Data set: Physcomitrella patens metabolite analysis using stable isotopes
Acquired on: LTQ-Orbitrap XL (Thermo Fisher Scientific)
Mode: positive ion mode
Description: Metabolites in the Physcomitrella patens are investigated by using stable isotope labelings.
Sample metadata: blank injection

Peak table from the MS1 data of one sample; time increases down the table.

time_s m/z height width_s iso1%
422 245.948 7.9e3 44 -
422 630.191 6.7e3 101 -
422 557.172 6.6e3 42 -
422 211.989 4.9e3 38 -
422 306.113 4.6e3 17 -
424 147.031 4.8e4 62 -
424 146.038 1.5e4 42 -
426 179.061 2.5e4 31 -
426 146.019 1.4e4 47 -
426 155.974 1.2e4 40 -
426 263.955 6.7e3 36 -
426 187.046 6.5e3 51 -
426 224.063 5.6e3 13 -
426 201.999 5.6e3 17 -
428 104.009 5.3e4 43 -
428 102.014 8.2e3 19 -
428 219.031 7.8e3 51 -
428 300.921 6.4e3 42 -
428 347.868 5.7e3 23 -
428 104.537 4.7e3 23 -
430 156.966 2.0e4 8 -
430 221.944 1.3e4 40 -
430 295.963 9.4e3 38 -
430 199.996 8.4e3 21 -
430 199.000 8.0e3 47 -
430 167.998 8.0e3 50 -
430 263.988 7.9e3 31 -
430 578.977 6.7e3 15 -
430 152.477 6.2e3 40 -
430 578.862 5.9e3 9 -
430 248.947 5.7e3 19 -
430 299.921 5.6e3 40 -
430 578.908 5.5e3 11 -
430 578.889 5.3e3 34 -
430 380.077 5.2e3 11 -
430 197.196 5.0e3 15 -
430 208.191 4.7e3 24 -
430 299.913 4.6e3 28 -
432 237.988 1.3e4 33 -
432 392.866 1.2e4 52 -
